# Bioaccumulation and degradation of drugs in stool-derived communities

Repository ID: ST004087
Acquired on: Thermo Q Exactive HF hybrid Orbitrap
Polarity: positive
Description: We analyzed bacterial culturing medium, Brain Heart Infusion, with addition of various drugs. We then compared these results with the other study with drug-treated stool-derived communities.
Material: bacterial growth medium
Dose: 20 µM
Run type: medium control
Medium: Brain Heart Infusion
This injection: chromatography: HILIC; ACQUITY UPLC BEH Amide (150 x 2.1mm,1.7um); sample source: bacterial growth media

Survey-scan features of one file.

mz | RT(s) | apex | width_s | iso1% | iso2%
72.0813 | 20 | 4.5e6 | 4 | - | -
159.1493 | 20 | 4.0e6 | 1 | - | -
142.9621 | 20 | 2.7e6 | 2 | 13 | -
464.7230 | 20 | 2.6e6 | 2 | 17 | 27
140.9619 | 20 | 2.4e6 | 2 | - | -
142.9592 | 20 | 2.1e6 | 2 | 17 | -
235.9132 | 20 | 1.9e6 | 1 | - | -
364.7979 | 20 | 1.9e6 | 2 | - | -
111.9686 | 20 | 1.8e6 | 2 | - | -
366.7985 | 20 | 1.8e6 | 1 | - | -
88.0761 | 20 | 1.8e6 | 2 | - | -
233.9150 | 20 | 1.7e6 | 1 | - | -
313.1440 | 20 | 1.5e6 | 3 | - | -
145.9793 | 20 | 1.5e6 | 1 | - | -
286.8918 | 20 | 1.5e6 | 2 | - | -
168.1577 | 20 | 1.2e6 | 1 | - | -
291.8846 | 20 | 1.1e6 | 2 | - | -
100.9325 | 20 | 1.0e6 | 2 | - | -
95.9738 | 20 | 1.0e6 | 2 | - | -
125.1075 | 20 | 9.4e5 | 2 | - | -
212.0741 | 20 | 9.3e5 | 2 | - | -
141.9524 | 20 | 9.1e5 | 2 | - | -
462.7277 | 20 | 8.5e5 | 1 | - | -
98.0140 | 20 | 7.8e5 | 1 | - | -
314.8497 | 20 | 7.8e5 | 2 | - | -
129.1024 | 20 | 7.6e5 | 1 | - | -
130.0976 | 20 | 6.4e5 | 2 | - | -
114.9644 | 20 | 5.8e5 | 2 | - | -
141.9278 | 20 | 5.7e5 | 2 | - | -
147.9775 | 20 | 5.5e5 | 2 | - | -
368.7938 | 20 | 5.5e5 | 1 | - | -
112.9562 | 20 | 4.9e5 | 2 | - | -
146.9477 | 20 | 4.7e5 | 1 | - | -
96.9722 | 20 | 4.3e5 | 3 | - | -
300.8975 | 20 | 4.2e5 | 2 | - | -
142.1227 | 20 | 3.7e5 | 3 | - | -
147.0128 | 20 | 3.3e5 | 2 | - | -
98.9696 | 20 | 3.2e5 | 3 | - | -
98.9725 | 20 | 3.2e5 | 2 | - | -
285.8937 | 21 | 3.8e6 | 2 | - | -
118.0654 | 21 | 3.1e6 | 4 | 9 | -
143.9592 | 21 | 3.0e6 | 3 | - | -
336.8028 | 21 | 2.6e6 | 2 | - | -
303.9043 | 21 | 1.7e6 | 1 | - | -
157.9740 | 21 | 1.6e6 | 3 | - | -
72.9376 | 21 | 1.5e6 | 2 | - | -
145.9545 | 21 | 1.4e6 | 3 | - | -
128.9510 | 21 | 1.1e6 | 3 | - | -
332.9111 | 21 | 1.0e6 | 3 | - | -
327.9183 | 21 | 8.5e5 | 3 | - | -
116.9722 | 21 | 8.4e5 | 2 | - | -
130.9666 | 21 | 6.9e5 | 4 | - | -
377.8294 | 21 | 6.2e5 | 2 | - | -
309.8953 | 21 | 6.0e5 | 2 | - | -
107.5177 | 21 | 5.7e5 | 1 | - | -
318.9079 | 21 | 5.6e5 | 1 | - | -
199.9755 | 21 | 5.5e5 | 2 | - | -
163.9650 | 21 | 4.7e5 | 3 | - | -
210.0585 | 21 | 4.7e5 | 2 | - | -
400.8455 | 21 | 4.5e5 | 3 | - | -
338.8033 | 21 | 4.5e5 | 1 | - | -
160.9696 | 21 | 4.5e5 | 3 | - | -
538.7230 | 21 | 4.3e5 | 2 | - | -
98.9618 | 21 | 4.2e5 | 3 | - | -
320.8848 | 21 | 4.2e5 | 1 | - | -
142.9558 | 21 | 4.0e5 | 2 | - | -
96.9616 | 21 | 3.9e5 | 3 | - | -
152.9950 | 21 | 3.4e5 | 3 | - | -
114.9565 | 21 | 3.4e5 | 2 | - | -
84.0448 | 21 | 3.3e5 | 3 | - | -
109.5155 | 21 | 3.3e5 | 2 | - | -
180.1595 | 21 | 1.3e6 | 13 | - | -
107.0706 | 21 | 9.3e5 | 13 | - | -
433.8193 | 21 | 8.8e5 | 2 | - | -
129.9588 | 21 | 7.2e5 | 4 | - | -
125.9725 | 21 | 5.8e5 | 5 | - | -
200.9959 | 21 | 3.4e6 | 4 | - | -
330.9159 | 21 | 2.8e6 | 3 | - | -
326.9203 | 21 | 2.6e6 | 3 | - | -
692.3458 | 21 | 2.4e6 | 1 | 47 | 60
536.1658 | 21 | 1.7e6 | 2 | 44 | 25
166.0976 | 21 | 1.6e6 | 3 | - | -
680.4808 | 21 | 1.2e6 | 2 | 39 | -
708.5121 | 21 | 1.0e6 | 2 | 44 | -
142.9913 | 21 | 9.9e5 | 6 | - | -
355.8765 | 21 | 6.6e5 | 3 | - | -
137.0002 | 21 | 6.4e5 | 7 | - | -
183.9840 | 21 | 5.5e5 | 4 | - | -
158.1541 | 21 | 5.2e5 | 3 | - | -
103.1314 | 21 | 4.8e5 | 3 | - | -
177.9798 | 21 | 4.5e5 | 2 | - | -
108.5178 | 21 | 3.8e5 | 2 | - | -
137.9878 | 21 | 3.5e5 | 3 | - | -
77.0395 | 21 | 3.2e5 | 2 | - | -
124.0871 | 22 | 3.6e6 | 2 | 7 | -
125.0711 | 22 | 1.7e6 | 3 | - | -
169.9774 | 22 | 9.9e5 | 8 | - | -
119.0858 | 22 | 8.4e5 | 2 | - | -
207.1242 | 22 | 6.6e5 | 3 | - | -
663.4536 | 22 | 5.8e5 | 2 | - | -
